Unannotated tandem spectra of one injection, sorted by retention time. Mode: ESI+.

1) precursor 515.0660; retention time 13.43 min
232.939 = 9, 276.930 = 13, 294.939 = 14, 312.919 = 9, 338.899 = 44, 356.909 = 100, 361.915 = 10, 379.925 = 19, 389.053 = 29, 407.064 = 54, 412.069 = 12, 430.079 = 9, 451.024 = 13, 469.035 = 32

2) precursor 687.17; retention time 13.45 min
86.097 = 4, 198.964 = 3, 242.953 = 18, 267.169 = 3, 355.078 = 100, 356.082 = 16, 357.077 = 3, 398.263 = 4

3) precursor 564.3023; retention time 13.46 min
86.097 = 11, 270.067 = 14, 307.086 = 6, 311.257 = 24, 313.272 = 6, 365.171 = 7, 425.191 = 100, 425.693 = 39, 426.194 = 17, 437.192 = 63, 437.693 = 26, 438.194 = 14, 439.030 = 24, 475.211 = 15

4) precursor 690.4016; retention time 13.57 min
70.066 = 3, 72.081 = 3, 86.096 = 11, 107.967 = 9, 120.080 = 6, 184.073 = 15, 364.968 = 5, 533.328 = 8, 534.332 = 2, 559.307 = 100, 560.311 = 35, 597.188 = 5, 690.403 = 42

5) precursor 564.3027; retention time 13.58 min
86.097 = 8, 270.066 = 11, 307.084 = 6, 311.256 = 20, 312.260 = 5, 365.171 = 7, 425.191 = 100, 425.693 = 46, 426.194 = 13, 437.191 = 64, 437.692 = 35, 438.194 = 14, 439.027 = 5, 475.211 = 14

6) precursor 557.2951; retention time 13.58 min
86.097 = 13, 239.236 = 18, 313.272 = 44, 337.157 = 19, 356.910 = 15, 418.183 = 100, 418.685 = 43, 430.183 = 78, 430.685 = 34, 451.022 = 12, 469.035 = 25, 476.271 = 16, 516.354 = 48, 517.356 = 17

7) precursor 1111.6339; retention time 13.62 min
86.097 = 3, 86.869 = 1, 120.080 = 1, 125.125 = 1, 174.793 = 1, 291.784 = 1, 761.175 = 1, 833.416 = 14, 834.417 = 2, 857.407 = 5, 1111.634 = 100

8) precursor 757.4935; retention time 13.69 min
72.081 = 4, 86.097 = 13, 92.046 = 4, 107.966 = 3, 120.081 = 3, 195.002 = 100, 196.006 = 3, 279.031 = 2, 563.500 = 10, 564.503 = 3, 627.719 = 2

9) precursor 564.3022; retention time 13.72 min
86.097 = 5, 270.066 = 11, 307.085 = 7, 311.256 = 17, 313.271 = 5, 365.171 = 7, 395.181 = 5, 425.191 = 100, 425.693 = 49, 426.193 = 15, 437.191 = 73, 437.693 = 32, 438.194 = 13, 475.211 = 11

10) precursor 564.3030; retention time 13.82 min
270.066 = 11, 307.085 = 5, 311.256 = 19, 312.260 = 6, 313.272 = 5, 365.170 = 8, 424.184 = 5, 425.191 = 100, 425.693 = 48, 426.194 = 14, 437.191 = 79, 437.693 = 34, 438.196 = 15, 475.212 = 9

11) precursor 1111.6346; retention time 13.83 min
86.097 = 1, 87.944 = 1, 121.970 = 1, 324.297 = 1, 373.152 = 1, 555.632 = 1, 669.820 = 1, 773.513 = 1, 833.409 = 15, 834.415 = 4, 857.411 = 6, 858.412 = 1, 859.019 = 1, 1111.634 = 100

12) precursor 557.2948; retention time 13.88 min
107.967 = 15, 239.235 = 15, 313.272 = 40, 337.157 = 15, 349.157 = 13, 418.183 = 100, 418.685 = 46, 419.184 = 15, 430.184 = 76, 430.685 = 39, 431.186 = 14, 476.270 = 22, 476.772 = 17, 516.355 = 41

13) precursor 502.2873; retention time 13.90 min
107.967 = 40, 120.080 = 8, 120.966 = 6, 232.927 = 22, 250.937 = 13, 339.288 = 10, 350.890 = 10, 427.220 = 6, 441.236 = 20, 445.230 = 32, 446.233 = 10, 459.246 = 100, 460.250 = 26, 502.288 = 9

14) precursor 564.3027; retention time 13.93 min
270.067 = 11, 307.084 = 7, 311.257 = 18, 313.272 = 5, 344.166 = 6, 365.171 = 6, 425.191 = 100, 425.693 = 46, 426.194 = 14, 437.191 = 71, 437.693 = 34, 438.195 = 16, 438.696 = 4, 475.211 = 8

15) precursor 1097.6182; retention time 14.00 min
86.097 = 2, 147.054 = 1, 222.878 = 2, 307.978 = 2, 495.428 = 2, 507.994 = 2, 510.430 = 2, 819.400 = 10, 820.399 = 3, 843.384 = 2, 1097.620 = 100

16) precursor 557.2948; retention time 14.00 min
107.967 = 15, 239.236 = 13, 313.272 = 34, 337.157 = 14, 349.158 = 16, 418.184 = 100, 418.685 = 47, 430.184 = 82, 430.686 = 35, 431.188 = 16, 476.270 = 25, 476.770 = 11, 516.355 = 43, 517.359 = 11

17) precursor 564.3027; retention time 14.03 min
270.066 = 10, 307.085 = 7, 311.257 = 17, 312.260 = 5, 344.165 = 5, 365.172 = 8, 425.191 = 100, 425.693 = 51, 426.194 = 13, 437.191 = 67, 437.693 = 32, 438.194 = 13, 475.212 = 7, 494.156 = 5

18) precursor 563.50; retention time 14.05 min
270.066 = 16, 307.085 = 17, 311.257 = 22, 344.166 = 10, 356.165 = 7, 365.171 = 12, 425.191 = 100, 425.693 = 43, 426.195 = 12, 437.191 = 73, 437.693 = 28, 438.194 = 10, 475.212 = 9, 494.156 = 8

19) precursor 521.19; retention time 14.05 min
104.107 = 17, 107.967 = 6, 142.068 = 31, 160.042 = 32, 184.073 = 100, 219.112 = 8, 231.112 = 6, 247.056 = 6, 275.138 = 15, 316.113 = 6, 344.108 = 12, 372.135 = 7, 477.206 = 8, 521.185 = 22

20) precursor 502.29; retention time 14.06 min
107.967 = 46, 120.966 = 8, 232.927 = 23, 250.938 = 17, 270.314 = 39, 313.115 = 11, 350.892 = 9, 441.234 = 19, 445.230 = 27, 459.246 = 100, 460.182 = 37, 460.249 = 29, 461.187 = 13, 502.283 = 9

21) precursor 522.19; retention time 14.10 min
86.097 = 4, 104.107 = 16, 107.967 = 7, 142.068 = 22, 160.042 = 21, 184.073 = 100, 219.112 = 6, 231.111 = 5, 247.056 = 4, 270.314 = 15, 275.138 = 11, 344.108 = 7, 477.204 = 6, 522.188 = 5

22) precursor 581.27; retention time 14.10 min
72.081 = 2, 86.097 = 4, 92.046 = 5, 107.967 = 5, 120.080 = 12, 270.314 = 100, 271.318 = 20, 353.265 = 14, 354.268 = 4, 467.036 = 14, 475.211 = 9, 581.274 = 56

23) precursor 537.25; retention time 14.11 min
86.096 = 5, 104.107 = 9, 107.966 = 8, 167.054 = 2, 184.073 = 18, 270.314 = 100, 271.317 = 11, 299.061 = 13, 300.060 = 4, 421.839 = 3, 469.179 = 4, 497.343 = 2, 537.248 = 75

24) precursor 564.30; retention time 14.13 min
270.066 = 13, 270.314 = 34, 307.085 = 13, 311.257 = 19, 344.165 = 13, 365.170 = 16, 395.181 = 7, 425.191 = 100, 425.693 = 40, 426.194 = 14, 437.191 = 74, 437.693 = 34, 438.194 = 15, 475.211 = 10

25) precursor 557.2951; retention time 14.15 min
107.967 = 13, 239.236 = 14, 270.314 = 21, 313.272 = 35, 337.157 = 16, 349.156 = 13, 418.183 = 100, 418.685 = 37, 419.186 = 14, 430.183 = 87, 430.685 = 36, 431.187 = 13, 476.271 = 22, 516.355 = 32

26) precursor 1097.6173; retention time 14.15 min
92.039 = 2, 265.726 = 1, 503.778 = 2, 819.393 = 13, 820.403 = 4, 843.404 = 4, 846.090 = 1, 935.561 = 2, 1097.619 = 100

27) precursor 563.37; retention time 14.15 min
107.967 = 7, 270.067 = 17, 270.314 = 24, 307.084 = 14, 311.257 = 25, 344.165 = 11, 356.166 = 7, 365.171 = 14, 425.191 = 100, 425.693 = 48, 437.191 = 80, 437.693 = 32, 475.211 = 8, 563.375 = 71

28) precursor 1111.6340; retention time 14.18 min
146.958 = 1, 159.072 = 1, 164.877 = 1, 250.300 = 1, 278.737 = 1, 318.122 = 1, 327.707 = 1, 350.680 = 1, 813.495 = 1, 833.409 = 13, 834.423 = 4, 857.410 = 5, 858.415 = 2, 1111.634 = 100

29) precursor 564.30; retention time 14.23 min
270.067 = 15, 270.314 = 8, 307.085 = 16, 311.257 = 19, 344.165 = 10, 365.171 = 12, 395.181 = 7, 425.191 = 100, 425.693 = 39, 426.192 = 13, 437.191 = 80, 437.693 = 33, 438.195 = 14, 475.213 = 7

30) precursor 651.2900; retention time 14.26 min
81.070 = 2, 86.097 = 4, 95.086 = 3, 107.967 = 11, 120.081 = 3, 139.111 = 2, 155.010 = 8, 247.057 = 2, 270.314 = 8, 325.272 = 100, 326.275 = 19, 508.406 = 7, 509.415 = 13, 510.419 = 4

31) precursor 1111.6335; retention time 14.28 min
86.097 = 1, 92.046 = 1, 223.185 = 1, 523.170 = 1, 638.274 = 1, 662.882 = 1, 773.507 = 1, 833.410 = 15, 834.410 = 4, 857.414 = 5, 858.415 = 3, 863.257 = 1, 1107.195 = 1, 1111.634 = 100

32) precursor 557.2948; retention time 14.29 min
239.236 = 13, 313.272 = 30, 337.157 = 17, 349.157 = 12, 358.164 = 11, 418.183 = 100, 418.685 = 39, 419.187 = 14, 430.183 = 67, 430.685 = 34, 431.187 = 19, 476.270 = 20, 476.770 = 15, 516.354 = 28

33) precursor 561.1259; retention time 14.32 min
86.097 = 21, 107.967 = 51, 120.081 = 4, 160.969 = 3, 220.934 = 10, 263.017 = 3, 288.921 = 5, 299.259 = 3, 305.914 = 9, 311.255 = 26, 350.889 = 6, 559.128 = 83, 559.266 = 5, 561.128 = 100

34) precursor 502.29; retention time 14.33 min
86.096 = 8, 107.967 = 63, 120.966 = 7, 232.927 = 21, 250.938 = 10, 339.288 = 8, 350.891 = 13, 438.828 = 11, 441.235 = 16, 442.239 = 7, 445.231 = 27, 459.246 = 100, 460.249 = 31, 502.288 = 14

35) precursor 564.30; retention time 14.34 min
95.086 = 7, 270.067 = 14, 307.084 = 16, 311.257 = 16, 344.165 = 11, 356.165 = 6, 365.170 = 16, 425.191 = 100, 425.693 = 38, 426.192 = 12, 437.191 = 73, 437.692 = 31, 438.194 = 12, 475.211 = 7

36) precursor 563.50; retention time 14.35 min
107.967 = 9, 270.067 = 16, 307.085 = 15, 311.256 = 21, 344.165 = 10, 365.170 = 13, 425.191 = 100, 425.693 = 39, 426.195 = 9, 437.191 = 71, 437.693 = 34, 438.194 = 12, 475.211 = 7, 563.496 = 6

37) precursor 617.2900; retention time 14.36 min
86.097 = 3, 92.046 = 4, 107.967 = 15, 120.080 = 2, 192.943 = 2, 277.152 = 2, 323.156 = 3, 424.217 = 9, 452.216 = 5, 470.224 = 67, 470.289 = 3, 471.226 = 19, 575.285 = 2, 617.291 = 100

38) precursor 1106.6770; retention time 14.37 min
85.028 = 8, 92.039 = 9, 97.028 = 7, 145.049 = 15, 159.065 = 8, 261.220 = 22, 311.257 = 100, 312.260 = 9, 335.256 = 57, 336.260 = 5, 571.466 = 17, 572.474 = 5, 589.476 = 5, 884.271 = 5

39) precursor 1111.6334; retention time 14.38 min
86.097 = 1, 273.697 = 1, 273.726 = 1, 375.362 = 1, 523.164 = 1, 745.270 = 1, 773.514 = 2, 833.409 = 13, 834.410 = 4, 857.404 = 4, 858.411 = 1, 1111.634 = 100

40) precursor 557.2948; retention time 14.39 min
107.967 = 9, 239.235 = 12, 313.272 = 33, 337.157 = 14, 349.157 = 11, 358.164 = 12, 418.183 = 100, 418.685 = 40, 419.186 = 14, 430.184 = 80, 430.685 = 38, 431.186 = 14, 476.269 = 16, 516.355 = 27

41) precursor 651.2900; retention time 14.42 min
69.070 = 4, 81.070 = 4, 86.096 = 4, 92.046 = 4, 95.086 = 4, 107.967 = 20, 120.080 = 9, 155.010 = 10, 211.144 = 4, 270.313 = 3, 325.272 = 100, 326.276 = 29, 508.408 = 13, 509.418 = 23

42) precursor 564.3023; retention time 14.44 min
270.066 = 12, 307.085 = 6, 311.256 = 15, 312.259 = 5, 313.271 = 5, 344.166 = 5, 365.170 = 6, 425.191 = 100, 425.693 = 51, 426.194 = 14, 437.191 = 70, 437.693 = 35, 438.194 = 13, 475.211 = 5

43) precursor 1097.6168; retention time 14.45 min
86.097 = 1, 92.046 = 2, 103.104 = 1, 150.836 = 1, 424.912 = 1, 584.865 = 1, 614.755 = 1, 678.183 = 1, 736.385 = 1, 819.397 = 13, 820.397 = 2, 843.396 = 5, 910.514 = 1, 1097.619 = 100

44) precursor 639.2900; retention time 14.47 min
89.060 = 4, 107.967 = 19, 120.080 = 4, 155.010 = 12, 311.258 = 6, 313.272 = 100, 314.276 = 22, 386.882 = 5, 469.179 = 11, 482.392 = 6, 496.402 = 6, 496.825 = 3, 596.243 = 6, 597.253 = 4

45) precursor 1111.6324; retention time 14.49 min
107.967 = 1, 192.085 = 1, 702.909 = 1, 773.516 = 1, 833.409 = 12, 834.410 = 5, 857.410 = 5, 858.418 = 1, 1044.830 = 1, 1064.749 = 1, 1111.634 = 100

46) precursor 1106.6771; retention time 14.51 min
85.029 = 7, 92.046 = 10, 127.039 = 9, 145.049 = 6, 159.064 = 6, 163.059 = 9, 177.075 = 8, 261.220 = 17, 311.256 = 100, 312.261 = 8, 335.256 = 67, 336.261 = 14, 571.470 = 28, 572.475 = 9

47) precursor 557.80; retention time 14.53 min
107.967 = 18, 300.077 = 18, 313.272 = 43, 337.158 = 30, 337.660 = 14, 349.157 = 16, 358.162 = 13, 418.183 = 100, 418.685 = 39, 419.188 = 17, 430.183 = 67, 430.685 = 35, 431.189 = 16, 516.357 = 19

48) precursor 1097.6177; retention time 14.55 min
158.844 = 1, 270.986 = 1, 288.973 = 1, 423.676 = 1, 630.025 = 1, 819.395 = 13, 820.406 = 3, 843.401 = 4, 844.401 = 2, 880.000 = 1, 935.567 = 1, 1097.620 = 100

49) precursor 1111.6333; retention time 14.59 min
699.397 = 1, 773.519 = 1, 833.408 = 13, 834.410 = 4, 857.407 = 6, 858.413 = 3, 1111.634 = 100

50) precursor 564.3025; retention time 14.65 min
270.066 = 13, 307.084 = 7, 311.256 = 16, 313.272 = 4, 344.163 = 4, 365.171 = 7, 425.191 = 100, 425.693 = 46, 426.194 = 15, 437.191 = 69, 437.693 = 34, 438.195 = 12, 562.298 = 14, 562.802 = 16

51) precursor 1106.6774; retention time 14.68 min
85.029 = 6, 97.028 = 12, 127.038 = 6, 145.049 = 7, 163.059 = 5, 237.220 = 5, 261.220 = 27, 311.257 = 100, 312.260 = 20, 335.257 = 53, 336.258 = 12, 571.476 = 26, 572.475 = 6, 589.478 = 5

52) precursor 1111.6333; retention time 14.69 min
773.516 = 1, 833.409 = 13, 834.416 = 6, 857.410 = 5, 858.414 = 2, 1111.634 = 100

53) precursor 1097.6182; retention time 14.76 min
120.023 = 1, 610.310 = 1, 736.573 = 1, 819.394 = 11, 820.396 = 5, 843.396 = 5, 867.733 = 1, 935.571 = 1, 1097.618 = 100

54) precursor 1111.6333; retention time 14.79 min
92.046 = 1, 772.226 = 1, 773.520 = 1, 833.410 = 12, 834.412 = 5, 857.410 = 5, 858.417 = 2, 1111.634 = 100

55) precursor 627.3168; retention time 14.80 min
295.084 = 15, 307.157 = 10, 313.094 = 18, 318.100 = 4, 333.134 = 9, 339.148 = 6, 351.146 = 100, 352.150 = 18, 369.157 = 96, 370.160 = 18, 374.162 = 31, 375.165 = 6, 392.172 = 10, 415.189 = 4

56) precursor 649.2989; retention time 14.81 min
311.127 = 7, 317.066 = 16, 329.138 = 42, 330.143 = 6, 335.076 = 8, 339.152 = 6, 352.154 = 10, 356.124 = 10, 373.128 = 100, 374.132 = 21, 391.138 = 13, 414.154 = 14, 507.402 = 9, 509.417 = 6

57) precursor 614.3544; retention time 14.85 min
416.230 = 100, 416.731 = 52, 417.232 = 16, 417.733 = 3, 435.203 = 2

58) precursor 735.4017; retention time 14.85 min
62.982 = 14, 339.153 = 100, 340.156 = 17, 416.231 = 2, 419.238 = 33, 420.241 = 7, 563.501 = 6, 564.503 = 3

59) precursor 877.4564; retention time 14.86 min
89.060 = 2, 105.070 = 2, 335.152 = 3, 405.193 = 4, 419.239 = 2, 435.203 = 100, 436.207 = 22, 453.214 = 3, 476.230 = 9, 477.231 = 2, 481.209 = 94, 482.213 = 24

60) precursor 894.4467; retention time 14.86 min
435.203 = 19, 436.206 = 4, 498.198 = 100, 499.202 = 23

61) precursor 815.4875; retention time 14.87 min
416.230 = 11, 416.732 = 18, 417.233 = 12, 417.734 = 4, 418.228 = 4, 419.238 = 100, 420.242 = 23

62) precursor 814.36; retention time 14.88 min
219.173 = 2, 416.230 = 96, 416.731 = 60, 417.233 = 22, 417.734 = 6, 418.228 = 4, 418.728 = 2, 419.238 = 100, 420.242 = 7, 435.204 = 3

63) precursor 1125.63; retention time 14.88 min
335.152 = 2, 405.191 = 3, 419.238 = 5, 435.203 = 100, 436.207 = 20, 453.213 = 2, 476.230 = 11, 477.233 = 3, 655.313 = 4, 711.376 = 4, 729.386 = 18, 730.389 = 8

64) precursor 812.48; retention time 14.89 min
416.230 = 100, 416.731 = 50, 417.233 = 15, 417.734 = 3, 419.238 = 11, 435.204 = 4

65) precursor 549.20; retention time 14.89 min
192.978 = 66, 210.988 = 18, 234.004 = 9, 243.014 = 59, 369.133 = 73, 370.136 = 12, 387.144 = 34, 410.159 = 11, 416.228 = 13, 419.238 = 100, 420.242 = 21, 455.168 = 15, 503.190 = 98, 504.194 = 30

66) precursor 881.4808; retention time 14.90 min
209.929 = 14, 401.124 = 3, 419.239 = 30, 420.241 = 4, 435.204 = 8, 436.206 = 8, 437.210 = 4, 439.195 = 6, 475.195 = 6, 482.210 = 7, 483.217 = 10, 484.216 = 3, 485.201 = 6, 881.482 = 100

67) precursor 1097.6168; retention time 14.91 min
107.967 = 1, 277.922 = 3, 362.898 = 1, 419.240 = 3, 570.050 = 1, 773.507 = 1, 801.492 = 1, 819.396 = 11, 820.402 = 4, 843.397 = 4, 844.398 = 1, 935.580 = 1, 936.569 = 1, 1097.618 = 100

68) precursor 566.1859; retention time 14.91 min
107.967 = 6, 260.004 = 16, 270.067 = 6, 365.170 = 6, 386.124 = 11, 404.133 = 10, 419.238 = 100, 420.242 = 26, 425.191 = 29, 425.693 = 18, 435.203 = 12, 437.191 = 21, 437.693 = 14, 520.180 = 28

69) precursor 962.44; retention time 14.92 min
180.783 = 4, 283.016 = 4, 309.107 = 4, 419.239 = 83, 420.242 = 25, 425.190 = 8, 435.201 = 4, 437.186 = 6, 437.693 = 4, 472.166 = 5, 520.181 = 100, 521.184 = 24, 702.632 = 9, 897.927 = 4

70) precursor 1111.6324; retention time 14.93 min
419.241 = 1, 773.513 = 1, 774.522 = 1, 833.411 = 14, 834.413 = 5, 857.409 = 5, 858.413 = 1, 1111.634 = 100

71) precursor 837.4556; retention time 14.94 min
107.967 = 4, 355.148 = 1, 377.060 = 3, 419.239 = 15, 420.240 = 3, 837.456 = 100

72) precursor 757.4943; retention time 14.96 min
86.061 = 2, 92.039 = 3, 107.967 = 5, 195.002 = 100, 196.005 = 3, 418.186 = 2, 419.238 = 14, 563.501 = 11, 564.502 = 5, 585.481 = 3

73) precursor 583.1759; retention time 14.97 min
92.046 = 3, 107.967 = 7, 119.085 = 2, 133.101 = 2, 145.100 = 2, 419.239 = 100, 420.242 = 23, 435.201 = 3, 497.204 = 2, 498.201 = 8, 499.205 = 2, 581.275 = 32

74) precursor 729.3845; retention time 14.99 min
75.044 = 4, 86.097 = 6, 107.967 = 7, 333.167 = 57, 333.203 = 5, 335.151 = 6, 405.195 = 5, 419.238 = 56, 420.243 = 6, 435.203 = 100, 436.210 = 28, 476.230 = 7, 589.511 = 10, 729.383 = 5

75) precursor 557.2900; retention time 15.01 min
107.966 = 21, 300.078 = 16, 313.272 = 25, 317.177 = 13, 337.158 = 24, 349.158 = 13, 357.066 = 16, 358.163 = 17, 418.183 = 100, 418.684 = 43, 419.239 = 23, 430.182 = 72, 430.686 = 29, 431.190 = 16

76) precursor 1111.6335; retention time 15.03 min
92.046 = 1, 773.509 = 1, 774.520 = 1, 833.410 = 14, 834.412 = 5, 857.410 = 5, 858.411 = 2, 1111.634 = 100

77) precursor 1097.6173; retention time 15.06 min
107.967 = 1, 172.151 = 1, 334.798 = 1, 351.827 = 1, 500.408 = 1, 744.556 = 1, 773.513 = 1, 774.526 = 1, 819.393 = 14, 820.398 = 4, 843.395 = 3, 844.403 = 1, 1097.619 = 100

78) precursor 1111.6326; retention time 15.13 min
495.288 = 1, 773.512 = 2, 833.410 = 13, 834.415 = 4, 857.409 = 5, 858.417 = 2, 1111.634 = 100

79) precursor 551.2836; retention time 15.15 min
86.097 = 5, 89.060 = 3, 107.967 = 13, 120.080 = 100, 121.084 = 8, 166.086 = 4, 211.143 = 97, 212.146 = 13, 239.138 = 50, 240.141 = 6, 245.127 = 4, 278.901 = 2, 358.210 = 11, 381.197 = 4

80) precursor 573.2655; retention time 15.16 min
81.070 = 2, 95.086 = 3, 107.967 = 12, 123.117 = 2, 192.944 = 2, 279.130 = 2, 313.272 = 5, 380.192 = 6, 408.188 = 5, 419.238 = 4, 426.198 = 51, 427.201 = 15, 571.473 = 2, 573.265 = 100

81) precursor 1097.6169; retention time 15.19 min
107.966 = 1, 203.870 = 1, 772.370 = 1, 773.521 = 1, 819.393 = 12, 820.398 = 4, 843.396 = 3, 844.399 = 2, 935.567 = 1, 936.574 = 1, 1097.619 = 100

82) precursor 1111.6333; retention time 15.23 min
773.514 = 1, 833.409 = 14, 834.415 = 5, 857.408 = 6, 858.417 = 2, 1111.634 = 100

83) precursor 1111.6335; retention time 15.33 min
523.164 = 1, 773.518 = 2, 833.410 = 13, 834.415 = 5, 857.411 = 5, 858.412 = 2, 1111.634 = 100

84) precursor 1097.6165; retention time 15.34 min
92.039 = 1, 107.967 = 1, 658.598 = 1, 755.944 = 1, 773.517 = 1, 810.468 = 1, 819.396 = 13, 820.397 = 3, 843.397 = 5, 844.400 = 1, 917.482 = 1, 935.576 = 2, 1097.619 = 100

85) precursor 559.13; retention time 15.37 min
92.040 = 1, 107.967 = 8, 313.272 = 1, 355.146 = 3, 418.183 = 3, 418.686 = 1, 423.135 = 1, 430.184 = 2, 430.684 = 1, 434.108 = 5, 452.118 = 4, 519.085 = 1, 557.429 = 4, 559.129 = 100

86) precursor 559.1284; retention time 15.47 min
92.047 = 1, 107.967 = 2, 300.076 = 1, 313.272 = 1, 358.163 = 1, 418.185 = 2, 418.684 = 1, 430.183 = 2, 430.682 = 1, 557.431 = 4, 559.129 = 100

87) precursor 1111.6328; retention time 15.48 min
773.518 = 1, 774.517 = 1, 833.410 = 13, 834.412 = 6, 857.407 = 4, 858.414 = 2, 1111.634 = 100

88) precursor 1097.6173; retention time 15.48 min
819.395 = 12, 820.394 = 4, 843.392 = 4, 844.397 = 2, 935.573 = 2, 1097.619 = 100

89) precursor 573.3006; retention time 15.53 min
107.967 = 2, 277.920 = 1, 380.313 = 1, 437.192 = 17, 438.195 = 10, 439.196 = 2, 571.429 = 3, 573.301 = 100

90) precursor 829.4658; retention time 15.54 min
111.042 = 4, 142.059 = 13, 157.047 = 4, 417.223 = 74, 418.229 = 41, 419.235 = 9, 434.226 = 13, 435.232 = 13, 437.193 = 8, 459.234 = 4, 539.247 = 4, 595.305 = 9, 773.404 = 10, 829.467 = 100

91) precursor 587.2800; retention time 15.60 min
107.967 = 14, 121.101 = 2, 173.078 = 82, 174.082 = 5, 269.866 = 6, 311.257 = 7, 354.844 = 2, 437.191 = 100, 438.195 = 27, 585.455 = 5

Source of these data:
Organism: Nostoc punctiforme
Mass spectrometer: Q Exactive
Preparation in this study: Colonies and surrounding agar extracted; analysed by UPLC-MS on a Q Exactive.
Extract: agar surrounding colonies
Strain: ATCC 29133 (PCC 73102)
Genotype: pks2 knockout
Project: Nostoc punctiforme ATCC 29133
